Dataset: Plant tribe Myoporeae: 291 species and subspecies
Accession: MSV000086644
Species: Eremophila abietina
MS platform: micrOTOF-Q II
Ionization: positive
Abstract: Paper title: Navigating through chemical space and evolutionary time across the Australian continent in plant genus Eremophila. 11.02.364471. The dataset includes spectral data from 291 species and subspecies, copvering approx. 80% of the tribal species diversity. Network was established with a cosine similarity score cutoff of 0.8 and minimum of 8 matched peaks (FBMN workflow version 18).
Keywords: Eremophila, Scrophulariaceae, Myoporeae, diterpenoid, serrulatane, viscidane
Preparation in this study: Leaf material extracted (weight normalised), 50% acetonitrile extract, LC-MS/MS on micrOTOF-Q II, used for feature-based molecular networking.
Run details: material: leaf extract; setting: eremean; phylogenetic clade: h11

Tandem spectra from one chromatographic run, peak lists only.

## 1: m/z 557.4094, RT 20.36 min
strong (>30%): 85.064 147.080 149.060 165.093 249.146
medium (5-30%): 67.062 81.067 91.052 95.015 95.082 107.059 121.062 123.117 125.052 127.114 133.098 137.131 149.129 163.142 231.137 250.154 251.150 267.208 276.251 291.269 346.293

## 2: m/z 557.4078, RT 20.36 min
strong (>30%): 85.064 149.058 249.147
medium (5-30%): 81.069 95.088 107.084 109.099 121.061 135.117 137.129 147.078 149.132 150.065 165.089 177.180 231.138 250.148
weak (<5%): 139.038 166.132 167.103 263.257 273.249

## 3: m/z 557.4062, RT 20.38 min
strong (>30%): 85.064 137.134 147.082 149.059 249.146
medium (5-30%): 81.074 93.068 95.012 95.092 96.084 107.082 110.102 111.111 121.067 127.111 147.117 148.089 150.058 164.165 165.088 165.127 166.090 183.130 189.180 190.174 206.145 231.136 232.139 232.282 235.177 250.152 291.274 522.382

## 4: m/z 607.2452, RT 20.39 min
strong (>30%): 607.247
weak (<5%): 95.083 109.104 165.123 175.149 259.223 269.231 289.255 337.290 547.252 573.550

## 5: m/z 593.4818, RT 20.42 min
strong (>30%): 85.064 95.085 109.100 137.131 231.140 249.145 303.232
medium (5-30%): 81.069 93.070 107.088 121.104 123.115 133.098 135.117 138.132 147.119 149.133 163.152 165.087 165.126 175.143 177.165 183.141 191.176 250.152 251.160 252.156 257.225 267.160 273.260 274.261 275.253 285.221 291.277 292.276 304.231

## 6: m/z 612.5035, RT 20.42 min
strong (>30%): 303.229
medium (5-30%): 81.073 83.086 95.087 97.103 107.087 109.099 110.106 111.116 121.098 123.116 133.105 135.115 137.131 147.117 149.131 163.143 175.147 177.160 179.109 180.137 189.212 221.150 233.148 233.192 247.168 257.222 258.228 267.233 271.248 273.262 274.265 285.219 286.214 304.234 321.241

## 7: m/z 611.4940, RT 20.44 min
strong (>30%): 303.229
medium (5-30%): 81.068 93.070 95.082 107.085 109.100 111.114 121.103 123.117 135.116 137.132 139.112 149.135 150.139 161.134 163.150 165.163 177.161 179.104 189.164 191.183 195.139 201.160 207.135 217.195 221.154 233.154 257.227 267.206 273.260 274.254 285.221 285.286 286.216 304.230 321.241

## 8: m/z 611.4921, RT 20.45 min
strong (>30%): 95.086 121.099 303.230
medium (5-30%): 81.070 93.072 107.085 108.086 109.100 123.117 133.101 135.115 137.135 139.074 147.111 149.134 161.137 163.146 165.122 175.145 177.160 179.105 189.162 191.178 193.121 201.152 203.178 225.141 233.154 267.204 273.256 274.273 285.222 304.237 321.241 339.258
weak (<5%): 229.146

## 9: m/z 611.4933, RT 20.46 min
strong (>30%): 81.069 95.085 109.101 123.115 285.223 303.233
medium (5-30%): 83.086 93.073 97.101 107.084 121.102 135.116 137.133 147.114 149.133 161.132 163.148 164.148 175.143 177.164 179.131 189.161 191.177 193.120 203.181 207.140 217.198 225.145 257.226 267.209 273.252 274.258 275.232 304.233 305.241 321.237

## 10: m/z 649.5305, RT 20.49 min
strong (>30%): 325.270
medium (5-30%): 93.076 95.087 97.100 109.099 121.099 123.115 135.115 137.132 139.111 149.130 163.147 177.168 189.161 195.128 204.174 217.192 271.244 273.261 274.262 275.181 285.206 289.246 290.241 303.235 304.231 305.249 307.263 308.272 321.239 321.291 323.260 326.276 341.274 553.456 594.532

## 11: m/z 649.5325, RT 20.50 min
strong (>30%): 303.231 325.271
medium (5-30%): 95.086 99.082 109.101 110.101 121.102 123.117 137.135 147.117 149.131 163.147 167.128 177.132 177.157 180.173 187.144 195.149 225.172 233.177 267.208 273.260 285.224 286.228 289.257 293.185 304.242 305.233 305.305 307.278 321.247 326.274 339.255 341.266 571.490 593.482

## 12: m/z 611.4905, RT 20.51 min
strong (>30%): 81.068 95.084 109.101 123.117 303.231 304.236
medium (5-30%): 107.086 111.116 113.096 121.101 135.117 137.129 139.106 147.114 149.131 153.089 163.150 175.144 177.162 181.125 189.163 191.141 191.180 195.134 207.139 207.179 217.194 225.151 243.179 257.226 267.203 273.267 274.258 285.219 291.281 321.244

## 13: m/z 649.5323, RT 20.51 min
strong (>30%): 325.272
medium (5-30%): 85.063 95.086 109.102 121.103 123.113 135.122 137.132 149.129 163.144 191.183 203.186 271.229 273.263 285.217 289.245 303.231 304.233 305.240 307.260 308.262 321.246 325.367 326.274 341.272
weak (<5%): 119.090 122.105 147.113 161.145 177.168 251.193 269.231 274.260 287.272 303.296 323.262

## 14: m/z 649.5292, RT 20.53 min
strong (>30%): 325.274
medium (5-30%): 95.081 109.103 161.141 177.168 271.282 273.261 289.248 303.231 304.238 305.231 307.262 321.247 326.275
weak (<5%): 81.070 83.088 107.085 113.096 121.100 125.117 147.116 149.131 161.087 189.181 285.255 287.238 321.309 322.221 341.281 367.276 554.458

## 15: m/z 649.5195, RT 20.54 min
strong (>30%): 325.274 326.275
medium (5-30%): 107.083 109.101 121.097 123.115 163.150 273.268 286.260 289.252 289.298 303.226 304.227 305.246 307.264 321.240 322.245 554.464
weak (<5%): 149.134 159.113 161.134 165.129 177.160 203.176 249.132 256.220 274.270 279.191 285.221 288.234 299.235 309.217 329.857 351.267 548.686

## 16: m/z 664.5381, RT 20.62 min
strong (>30%): 325.273
medium (5-30%): 95.083 121.102 161.126 217.198 247.200 269.229 287.236 289.244 303.230 305.244 306.253 307.255 321.249 323.222 326.278
weak (<5%): 177.150 253.237 287.295 301.316

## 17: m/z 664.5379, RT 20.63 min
strong (>30%): 325.271
medium (5-30%): 269.225 287.236 305.245 307.260 326.272
weak (<5%): 109.098 113.095 151.102 161.132 175.149 179.132 183.156 203.168 229.193 231.171 270.233 275.243 288.232 289.257 306.258 307.217 321.218 323.230

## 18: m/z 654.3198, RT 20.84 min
strong (>30%): 637.303 638.300
medium (5-30%): 134.115 227.243 447.433 581.244 582.230 637.522 639.327 639.432

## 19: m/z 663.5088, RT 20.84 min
strong (>30%): 325.271
medium (5-30%): 95.083 139.115 163.166 199.129 273.216 289.314 301.214 303.231 305.243 307.331 319.219 321.241 322.245 326.275 336.259 337.231 338.242 339.253 340.248 355.244 390.088
weak (<5%): 151.109 167.103 255.247 289.246 301.174 327.278 361.666

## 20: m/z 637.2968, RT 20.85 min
strong (>30%): 581.237 637.299
medium (5-30%): 83.044 123.119 163.145 169.153 269.179 271.225 273.256 294.244 337.016 467.350 525.183 526.183 582.229

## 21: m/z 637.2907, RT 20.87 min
strong (>30%): 581.243 637.298
medium (5-30%): 163.149 178.162 269.176 303.269 337.021 349.212 393.113 525.213 541.444 582.246 582.445 582.507 635.432

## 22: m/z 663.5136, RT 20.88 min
strong (>30%): 325.270 326.274
medium (5-30%): 109.100 123.116 135.118 137.133 151.148 167.118 179.138 185.157 199.130 269.224 272.238 273.255 287.228 289.274 303.225 305.235 307.250 319.214 320.218 321.249 337.230 338.242 339.248 339.295 340.256 355.246 356.233 389.062
weak (<5%): 127.105 149.129 177.123 275.228 306.267 319.269

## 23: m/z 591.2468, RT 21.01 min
strong (>30%): 591.255
medium (5-30%): 137.130
weak (<5%): 163.146 205.135 295.217 387.429

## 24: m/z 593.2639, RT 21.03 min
strong (>30%): 591.265
medium (5-30%): 107.052 109.102 113.103 249.148 249.264 287.139 480.418 488.384 533.237 533.311

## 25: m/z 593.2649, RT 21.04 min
strong (>30%): 593.273
medium (5-30%): 591.260
weak (<5%): 165.158 249.142 253.194 266.208 524.533 533.302 576.389

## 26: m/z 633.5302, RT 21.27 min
strong (>30%): 307.261
medium (5-30%): 95.087 109.104 121.098 123.116 149.132 163.148 271.235 271.267 273.251 289.253 290.254 291.266 308.261 325.234 325.276
weak (<5%): 102.000 111.117 119.085 125.103 135.117 139.112 147.123 151.143 165.095 169.120 175.146 179.173 191.178 203.170 203.208 205.198 224.148 233.184 269.241 309.248

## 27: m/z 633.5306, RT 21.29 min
strong (>30%): 289.250 307.259
medium (5-30%): 95.086 109.103 123.115 135.114 149.135 217.196 271.238 290.256 291.272 308.263 325.242
weak (<5%): 107.085 110.107 121.101 127.111 133.094 136.117 137.129 139.114 147.110 159.114 161.124 163.152 165.127 175.151 177.165 189.155 207.168 215.179 272.237 273.253 275.311 292.268 309.271

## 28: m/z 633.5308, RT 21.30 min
strong (>30%): 289.253 307.262
medium (5-30%): 109.101 121.101 135.116 139.110 149.134 271.242 272.247 291.267 308.265 325.237
weak (<5%): 81.069 95.088 111.092 113.111 123.117 127.125 131.087 147.114 151.111 163.148 167.103 169.123 175.141 177.166 201.163 205.193 207.183 271.288 273.261 274.253 290.253 292.287 309.265 326.256

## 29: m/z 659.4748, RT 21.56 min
strong (>30%): 285.220 303.232 321.241 339.248 641.470
medium (5-30%): 79.062 81.066 123.117 124.121 133.103 135.120 137.066 147.072 159.124 173.132 185.137 233.150 255.209 257.214 259.195 267.208 286.220 301.211 304.237 305.245 319.229 322.246 323.263 325.268 340.252 341.228 521.179 623.449 625.496 642.471 643.488

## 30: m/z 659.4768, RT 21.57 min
strong (>30%): 285.214 303.231 321.241 339.253 340.254 641.482 659.485
medium (5-30%): 93.068 107.085 123.115 133.099 135.112 152.116 159.144 161.101 185.130 221.156 247.180 255.201 257.219 267.208 268.245 275.233 286.215 289.270 301.210 304.238 304.305 305.247 319.228 322.242 323.262 623.495 624.485 642.476 643.472

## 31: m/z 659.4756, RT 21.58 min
strong (>30%): 285.220 303.230 321.241 339.255 641.477 659.484
medium (5-30%): 107.087 123.117 135.117 159.110 161.132 207.144 215.193 221.150 225.139 227.207 233.149 257.225 267.168 267.209 269.231 275.235 285.274 286.220 301.223 304.230 305.231 319.225 322.245 323.276 340.262 623.436 623.511 624.460 642.472 643.488

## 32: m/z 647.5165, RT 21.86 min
strong (>30%): 325.272
medium (5-30%): 122.102 189.181 205.155 215.175 287.239 289.254 303.223 305.247 307.261 307.305 321.245 326.278 398.302
weak (<5%): 95.081 109.101 115.081 135.120 259.003 272.241 323.256

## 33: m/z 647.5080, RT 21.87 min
strong (>30%): 325.274 326.272
medium (5-30%): 81.068 95.089 109.100 123.114 133.108 139.109 229.265 269.218 286.207 287.237 288.258 289.244 290.243 305.238 306.250 307.260 308.316 327.275 339.239 357.227 627.446 627.525 629.508

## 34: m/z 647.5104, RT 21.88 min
strong (>30%): 325.271 326.272
medium (5-30%): 165.118 175.147 287.284 289.253 290.253 305.239 307.256 308.270 327.285 351.297
weak (<5%): 95.082 123.115 154.141 163.116 177.227 269.228 274.258 288.221 290.294 306.262 315.221 322.300 324.247 455.418 564.657

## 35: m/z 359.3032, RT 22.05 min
strong (>30%): 71.085 81.070 83.084 85.101 95.085 97.100 109.101
medium (5-30%): 67.054 69.070 82.073 96.092 99.116 110.105 111.117 112.120 113.132 123.118 127.145 137.136 139.143 267.265 268.262 285.279 341.308
weak (<5%): 85.059 93.064 103.073 135.116 163.141 249.250 249.287 342.303

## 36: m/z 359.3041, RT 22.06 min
strong (>30%): 71.085 81.070 83.086 85.100 95.086 109.101
medium (5-30%): 57.067 67.055 69.069 85.063 86.102 96.087 97.101 99.117 110.105 111.116 112.118 113.137 123.115 137.132 267.264 285.278 341.305 342.307 342.368
weak (<5%): 84.088 89.060 98.104 100.122 108.085 139.141 165.161 193.188

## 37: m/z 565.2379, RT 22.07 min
strong (>30%): 565.243
medium (5-30%): 95.084 109.110 121.102 135.111 137.131 147.120 161.133 163.102 163.147 175.150 191.175 221.150 222.157 239.163 273.260 287.227 289.128 503.268
weak (<5%): 79.053 83.083 123.122 135.089 149.136 212.139 229.183 255.146 431.253 529.432

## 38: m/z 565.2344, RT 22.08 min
strong (>30%): 81.068 95.041 95.087 107.080 109.098 121.099 123.120 135.117 139.109 139.149 149.130 163.147 173.136 177.155 184.064 203.180 221.149 239.168 240.158 273.259 277.159 461.399 503.245
medium (5-30%): 203.129 217.194 245.200 382.278 521.266

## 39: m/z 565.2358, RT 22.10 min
strong (>30%): 107.085 109.105 149.134 163.143 217.192 221.152 239.169 273.257 274.274
medium (5-30%): 81.069 95.083 121.099 124.119 133.105 139.144 161.147 175.148 177.165 187.149 222.148 264.204 303.269

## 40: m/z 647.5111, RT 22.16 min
strong (>30%): 325.275
medium (5-30%): 95.083 97.066 109.100 123.123 127.110 151.142 163.158 191.142 223.188 249.153 269.229 272.249 274.262 287.237 289.249 303.239 304.238 307.258 321.246 322.241 326.276 338.253 339.253 340.198 340.257 498.068 553.426 571.462
